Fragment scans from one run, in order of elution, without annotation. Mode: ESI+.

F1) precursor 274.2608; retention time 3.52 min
strong (>30%): 274.2602
medium (5-30%): 88.0461 99.9603 102.0637 136.9499 140.8939 158.9059 210.9345 256.2499
weak (<5%): 178.9149 192.8929 194.9192

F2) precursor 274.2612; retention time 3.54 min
strong (>30%): 274.2603
medium (5-30%): 84.9328 88.0466 102.0637 106.0583 256.2482
weak (<5%): 70.0327 99.9587 121.0740 132.9019 158.9043 188.9483 199.9234 212.2213 214.9101 228.2176 230.2284 234.9203 257.2518

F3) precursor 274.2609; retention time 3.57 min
strong (>30%): 274.2608
medium (5-30%): 106.0586 256.2466
weak (<5%): 70.0328 84.9301 88.0456 99.9569 102.0625 102.9452 158.9042 176.9247 192.8916 210.9333 212.2192 227.0473 230.2292 230.9382 257.2525

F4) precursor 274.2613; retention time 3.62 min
strong (>30%): 274.2605
medium (5-30%): 84.9297 88.0460 99.9596 256.2490
weak (<5%): 102.0617 106.0584 158.9036 160.9070 170.9362 176.9174 194.9339 206.9099 230.2296 257.2481

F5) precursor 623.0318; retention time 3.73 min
strong (>30%): 477.9850 540.0035 623.0321
medium (5-30%): 289.9300 331.9440 351.9516 393.9632 413.9709 415.9657 455.9838 457.9769 475.9895 541.0059 558.0145
weak (<5%): 287.9362 290.9143 353.9459 373.9558 395.9623

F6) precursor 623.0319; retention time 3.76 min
strong (>30%): 477.9858 540.0043 558.0148 623.0319
medium (5-30%): 289.9308 331.9437 351.9503 393.9637 413.9710 415.9656 455.9824 475.9889 541.0067
weak (<5%): 290.9140 353.9472 395.9612 457.9792 559.0182

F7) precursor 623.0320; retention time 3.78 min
strong (>30%): 477.9854 540.0034 623.0316
medium (5-30%): 331.9432 351.9513 393.9641 413.9718 415.9665 455.9826 457.9773 475.9892 541.0057 558.0140
weak (<5%): 269.9247 289.9308 353.9476

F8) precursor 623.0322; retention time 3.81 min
strong (>30%): 477.9853 540.0030 623.0312
medium (5-30%): 289.9323 331.9427 351.9501 393.9637 413.9705 415.9656 455.9829 457.9772 475.9904 541.0059 558.0150
weak (<5%): 287.9339 290.9144 291.9269 353.9477 373.9553 478.9860

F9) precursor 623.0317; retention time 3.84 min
strong (>30%): 477.9854 540.0037 558.0158 623.0322
medium (5-30%): 331.9443 351.9506 393.9636 413.9695 415.9659 455.9833 457.9791 475.9903 541.0076
weak (<5%): 269.9239 289.9321 291.9265 373.9563 395.9599 478.9837

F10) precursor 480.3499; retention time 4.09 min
strong (>30%): 282.2656 300.2774 318.2891
medium (5-30%): 162.8959 252.2585 270.2679 301.2849 319.2913 360.3029 480.3489
weak (<5%): 84.9981 206.9063 283.2668 284.2805 288.9523 313.2049 330.9258 371.0441 394.8862 440.3541 445.3321 477.2385

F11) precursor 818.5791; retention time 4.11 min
strong (>30%): 142.0631 227.1596 255.1552 340.2491 453.3393 566.4266 567.4306
medium (5-30%): 114.0649 143.0667 196.1150 228.1626 341.2520 454.3393 568.4303
weak (<5%): 197.1224 199.1618 256.1546 342.2641 369.2338 455.3376 644.0096 645.0068

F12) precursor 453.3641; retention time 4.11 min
strong (>30%): 210.1679
medium (5-30%): 211.1732 227.1966
weak (<5%): 95.0574 109.0744 111.0534 121.0780 133.0783 163.1279 193.1503 208.1495 209.1825 212.1730 226.1627 228.1803 228.1998 245.1547 400.3083 417.3453 418.3302 435.3467 436.3327

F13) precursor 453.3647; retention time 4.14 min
strong (>30%): 210.1674
medium (5-30%): 211.1704 227.1957 256.8914 418.3278
weak (<5%): 95.0564 206.9128 226.1668 228.1934 260.9179 270.9703 400.3241 435.3501 436.3275

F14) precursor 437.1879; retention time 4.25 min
strong (>30%): 437.1871
weak (<5%): 224.9190 303.1030 347.9837

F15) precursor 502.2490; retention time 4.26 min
strong (>30%): 159.0945 211.1331 267.1967 285.2103 302.2363 303.2250 320.2453
medium (5-30%): 109.0752 145.0789 147.0939 171.0941 173.1118 185.1123 187.1311 199.1291 284.2234 304.2263 344.2491 362.2601 382.1658 384.1619 404.3062

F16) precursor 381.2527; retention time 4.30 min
strong (>30%): 171.0410 381.2547
medium (5-30%): 115.9321 188.8996 214.8994 280.9273 316.8997 320.9240 339.1838 340.1868 355.9498 373.9552

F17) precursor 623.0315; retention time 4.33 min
strong (>30%): 477.9850 540.0037 558.0151 623.0321
medium (5-30%): 331.9432 351.9514 393.9632 413.9704 415.9669 455.9827 457.9772 475.9901 541.0079
weak (<5%): 269.9231 289.9312 290.9158 353.9464 395.9567

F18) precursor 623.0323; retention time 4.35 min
strong (>30%): 477.9850 540.0034 623.0312
medium (5-30%): 331.9435 351.9511 393.9632 413.9708 415.9666 455.9831 457.9798 475.9902 541.0076 558.0145
weak (<5%): 269.9238 289.9304 291.9255

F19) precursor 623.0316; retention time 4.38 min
strong (>30%): 477.9852 540.0034 623.0319
medium (5-30%): 289.9309 290.9151 331.9427 351.9524 393.9637 413.9692 415.9658 455.9822 457.9781 475.9897 541.0062 558.0157
weak (<5%): 269.9237 291.9267 353.9456 373.9550 395.9620 478.9812

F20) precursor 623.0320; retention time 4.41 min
strong (>30%): 477.9853 540.0039 623.0314
medium (5-30%): 289.9314 331.9445 351.9508 393.9638 413.9694 415.9661 455.9828 457.9788 475.9902 541.0059 558.0153
weak (<5%): 269.9225 290.9164 291.9256 311.9380 373.9569

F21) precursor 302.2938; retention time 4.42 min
strong (>30%): 302.2937
medium (5-30%): 88.0460 284.2798
weak (<5%): 70.0340 92.9812 102.0625 105.0393 106.0584 136.0637 139.0901 162.8961 166.9993 171.0964 206.9108 228.1676 240.2537 258.2654

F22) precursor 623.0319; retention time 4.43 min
strong (>30%): 477.9860 540.0042 623.0324
medium (5-30%): 289.9308 331.9443 351.9502 393.9633 413.9702 415.9659 455.9823 457.9799 475.9901 541.0056 558.0148
weak (<5%): 269.9235 353.9451 395.9603 478.9826

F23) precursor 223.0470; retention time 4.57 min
strong (>30%): 190.9821 207.0148 208.9939
medium (5-30%): 151.0012 169.0146 191.9828 208.0126 209.9949 210.9921
weak (<5%): 73.0160 84.9317 132.9882 136.9854 167.0351 176.9632 178.9448 189.0007 192.9604 192.9815 194.9768 196.9589 214.9730

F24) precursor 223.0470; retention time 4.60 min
strong (>30%): 190.9818 207.0145 208.9941
medium (5-30%): 84.9298 97.9651 130.9776 151.0061 176.9851 191.9803 208.0179 210.9961 214.9672
weak (<5%): 101.9263 106.9804 163.0757 200.9090

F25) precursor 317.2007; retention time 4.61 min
strong (>30%): 225.0267
medium (5-30%): 105.0420 107.0594 119.0585 131.0624 133.0786 135.0938 157.0782 159.0940 171.0953 173.1118 175.0909 197.1118 207.0174 223.0467 226.0286 227.0132 266.9875 281.0383 283.0159 299.0559
weak (<5%): 156.0722

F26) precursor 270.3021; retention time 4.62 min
strong (>30%): 270.3023
medium (5-30%): 186.2019
weak (<5%): 85.0706 102.0986 136.9119 147.0954 160.8994 168.9166 173.9397 184.1852 187.0115 187.2061 206.9119 226.2394 232.0025

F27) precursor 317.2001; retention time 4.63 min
strong (>30%): 159.0957 225.0259
medium (5-30%): 105.0426 107.0587 119.0597 131.0610 133.0764 135.0562 143.0592 145.0777 147.0571 147.0962 156.0698 157.0794 161.0731 161.1114 173.0780 175.0933 181.0784 197.1144 207.0150 226.0300

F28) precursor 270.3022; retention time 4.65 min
strong (>30%): 270.3021
medium (5-30%): 186.2028
weak (<5%): 96.9664 100.0850 102.0993 184.1866 187.2073

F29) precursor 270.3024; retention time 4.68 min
strong (>30%): 186.2027 270.3015
weak (<5%): 84.9311 98.9512 100.0826 102.1003 114.8923 115.9766 158.1664 160.9097 161.9871 184.1860 187.2122

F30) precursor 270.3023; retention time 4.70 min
strong (>30%): 270.3020
medium (5-30%): 186.2018 187.2044
weak (<5%): 132.9047 158.1694 158.9030 160.9037 172.9285 174.8806 178.9134 184.1860 192.8914 226.2351

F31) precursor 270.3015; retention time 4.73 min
strong (>30%): 270.3010
medium (5-30%): 186.2020
weak (<5%): 102.0997 117.9708 130.9787 169.0795 184.1849 187.2059 188.9430 209.0333 268.2506

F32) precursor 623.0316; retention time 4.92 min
strong (>30%): 540.0037 623.0320
medium (5-30%): 289.9309 331.9445 351.9526 393.9646 413.9698 415.9657 455.9823 475.9897 477.9853 541.0099 558.0146
weak (<5%): 290.9149 291.9277 329.9461 353.9461 395.9594 457.9790

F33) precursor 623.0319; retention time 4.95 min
strong (>30%): 477.9850 540.0032 623.0314
medium (5-30%): 331.9435 351.9499 393.9628 413.9696 415.9655 455.9828 475.9900 541.0078 558.0152
weak (<5%): 289.9308 290.9151 353.9483 395.9581 457.9799

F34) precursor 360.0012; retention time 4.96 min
strong (>30%): 206.9140 247.9947 278.9352 322.8818 358.1915

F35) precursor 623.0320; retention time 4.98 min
strong (>30%): 540.0038 623.0322
medium (5-30%): 331.9449 351.9505 393.9643 413.9710 415.9667 455.9824 457.9778 475.9909 477.9854 541.0076 558.0154
weak (<5%): 269.9259 289.9301 353.9474

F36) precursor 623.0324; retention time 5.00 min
strong (>30%): 477.9857 540.0040 623.0317
medium (5-30%): 289.9302 331.9433 351.9508 393.9637 413.9698 415.9648 455.9826 475.9896 541.0051 558.0143
weak (<5%): 287.9360 353.9463 373.9551 457.9774

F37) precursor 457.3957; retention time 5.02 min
strong (>30%): 398.3182 457.3931
medium (5-30%): 116.0441 158.0600 256.8977 354.3279 380.3073 381.3111 399.3255
weak (<5%): 98.0354 140.0468 188.9059 282.2687 352.9059 354.8936

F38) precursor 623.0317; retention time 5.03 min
strong (>30%): 477.9852 540.0035 623.0315
medium (5-30%): 289.9309 331.9438 351.9509 393.9626 413.9704 415.9655 455.9827 457.9797 475.9895 541.0060 558.0151
weak (<5%): 269.9229 290.9159 353.9451 373.9560 395.9573

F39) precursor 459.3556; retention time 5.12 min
strong (>30%): 459.3526
weak (<5%): 107.0595 121.0391 135.0560 135.0930 171.0960 173.0784 188.8938 195.0956 256.1596 269.1747 348.0887 353.3161 363.2975 365.3047 368.2864 381.3042 399.3325 422.3317

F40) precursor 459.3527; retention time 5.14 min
strong (>30%): 459.3517
weak (<5%): 95.0579 97.9615 105.0419 128.9304 133.0779 137.1082 147.0961 159.0950 194.9147 205.1770 242.1820 248.9922 269.1806 311.2714 326.9281 332.8174 353.3124 363.3013 381.3073 398.3349 440.3499

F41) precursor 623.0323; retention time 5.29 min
strong (>30%): 477.9857 540.0038 623.0320
medium (5-30%): 331.9434 351.9496 393.9632 413.9696 415.9663 455.9835 475.9890 541.0055 558.0156
weak (<5%): 289.9310 333.9407 353.9470 457.9783 478.9824

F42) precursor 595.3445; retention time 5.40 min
strong (>30%): 595.3446
weak (<5%): 81.0413 221.1340 303.1255 374.8319 426.8177 447.2720 491.2934

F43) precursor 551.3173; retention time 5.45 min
strong (>30%): 551.3170
medium (5-30%): 215.0731 380.3112
weak (<5%): 116.0431 130.9785 259.0960 328.1785 516.3398 549.3427

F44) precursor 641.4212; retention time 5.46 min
strong (>30%): 165.0677 203.1243 215.1258 221.1373 549.3549 550.3553 639.3687 641.4219
medium (5-30%): 119.0603 121.0761 143.0625 145.0778 147.0576 149.0736 171.0957 183.0997 185.1116 197.1133 209.1120 211.1299 223.1324 225.1129

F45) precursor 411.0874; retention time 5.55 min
strong (>30%): 411.0863
weak (<5%): 84.9314 223.0204 224.0213 227.0235 284.0392

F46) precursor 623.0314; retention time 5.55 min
strong (>30%): 540.0038 623.0314
medium (5-30%): 289.9309 331.9445 351.9508 393.9637 413.9712 415.9665 455.9814 475.9900 477.9851 541.0065 558.0149
weak (<5%): 333.9386 353.9473 457.9803

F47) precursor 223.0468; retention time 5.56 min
strong (>30%): 190.9820 207.0141 208.9940
medium (5-30%): 169.0144 189.0022 191.9814 192.9794 196.9580 208.0134 209.9947 210.9898
weak (<5%): 73.0147 91.0286 132.9889 149.0199 151.0006 167.0330 170.9930 194.9762 197.9553 198.9728 214.9684

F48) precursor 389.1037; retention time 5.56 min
strong (>30%): 223.0469 225.0266 299.0497
medium (5-30%): 149.0219 167.0343 207.0144 208.0151 224.0478 226.0271 227.0222 281.0376 283.0194 300.0510 301.0479
weak (<5%): 151.0018 168.0348 169.0139 209.0110 265.0062 266.9859 282.0376 284.9975

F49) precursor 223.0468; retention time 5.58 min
strong (>30%): 190.9819 207.0141 208.9939
medium (5-30%): 73.0157 132.9898 191.9821 192.9790 208.0171 209.9954 210.9915
weak (<5%): 91.0290 148.9721 150.9509 151.0005 163.0435 169.0125 178.9442 189.0015 194.9715 196.9520 206.9676 214.9661

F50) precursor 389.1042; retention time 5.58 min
strong (>30%): 223.0474 225.0266 299.0504
medium (5-30%): 149.0222 167.0343 207.0146 224.0477 226.0275 227.0226 281.0376 283.0186 300.0514
weak (<5%): 73.0144 168.0354 169.0148 208.0156 208.9962 265.0071 282.0418 284.0166 284.9963 301.0483

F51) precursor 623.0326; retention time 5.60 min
strong (>30%): 477.9852 540.0042 623.0319
medium (5-30%): 289.9302 331.9426 393.9639 413.9696 415.9648 455.9827 475.9898 541.0084 558.0148
weak (<5%): 125.9667 290.9152 351.9487 353.9457 373.9574 457.9800 478.9836

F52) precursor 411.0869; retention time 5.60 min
strong (>30%): 411.0880
medium (5-30%): 266.9108 341.2297
weak (<5%): 292.0363 303.1779 339.2054

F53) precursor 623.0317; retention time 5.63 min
strong (>30%): 477.9854 540.0037 623.0317
medium (5-30%): 289.9314 331.9435 351.9509 393.9642 413.9703 415.9679 455.9819 475.9891 541.0084 558.0150
weak (<5%): 311.9358 353.9482 395.9582 457.9774

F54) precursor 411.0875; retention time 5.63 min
strong (>30%): 411.0891
medium (5-30%): 145.0794
weak (<5%): 241.9077

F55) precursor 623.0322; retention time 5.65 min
strong (>30%): 540.0037 623.0321
medium (5-30%): 331.9433 351.9521 393.9638 413.9718 415.9679 455.9821 457.9794 475.9907 477.9847 541.0076 558.0153
weak (<5%): 287.9349 289.9324 353.9478 373.9553 478.9813 559.0169

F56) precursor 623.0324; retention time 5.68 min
strong (>30%): 477.9847 540.0036 623.0315
medium (5-30%): 331.9439 351.9511 393.9641 413.9704 415.9649 455.9828 475.9892 541.0063 558.0142
weak (<5%): 289.9291 353.9448 457.9782 478.9824

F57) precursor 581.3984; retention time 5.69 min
strong (>30%): 121.0758 133.0775 151.0531 157.0782 165.0693 169.0788 171.0941 173.1134 183.0987 203.1244 207.1197 209.1154 221.1334 233.1150 235.1309 247.1339 263.1640 489.3317 490.3345 581.3969
medium (5-30%): 185.1130 223.1320

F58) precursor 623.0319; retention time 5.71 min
strong (>30%): 477.9863 540.0043 623.0317
medium (5-30%): 289.9311 331.9447 351.9497 393.9640 413.9704 415.9676 455.9836 457.9789 475.9907 541.0076 558.0151
weak (<5%): 287.9342 329.9471 353.9474 395.9570 478.9831

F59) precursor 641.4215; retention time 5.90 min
strong (>30%): 157.0788 165.0689 203.1246 215.1259 221.1369 549.3573 550.3585 641.4181
medium (5-30%): 119.0604 121.0761 125.0708 133.0772 149.0732 171.0976 183.0954 195.0966 197.1156 209.1120 211.1305 237.1358 251.1617 287.1910

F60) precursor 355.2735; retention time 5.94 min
strong (>30%): 355.2714
medium (5-30%): 148.0633
weak (<5%): 308.8310

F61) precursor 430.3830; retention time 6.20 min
strong (>30%): 311.2835
medium (5-30%): 312.2878 430.3833
weak (<5%): 123.0900 129.0441 131.9647

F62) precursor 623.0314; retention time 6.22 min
strong (>30%): 477.9846 540.0046 558.0161 623.0323
medium (5-30%): 289.9317 331.9423 351.9516 393.9630 413.9715 415.9637 455.9825 457.9782 475.9893 541.0073
weak (<5%): 287.9349 290.9149 309.9395 353.9455 373.9579 395.9600 478.9807

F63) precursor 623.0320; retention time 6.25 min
strong (>30%): 540.0040 623.0322
medium (5-30%): 331.9434 351.9494 393.9635 413.9706 415.9662 455.9831 457.9797 475.9886 477.9859 541.0070 558.0153
weak (<5%): 289.9309 291.9247 329.9481 353.9467

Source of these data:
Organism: Cyanobacteria
MS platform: maXis
Sample: method: C18 reversed phase, ESI, maXis Q-TOF
Data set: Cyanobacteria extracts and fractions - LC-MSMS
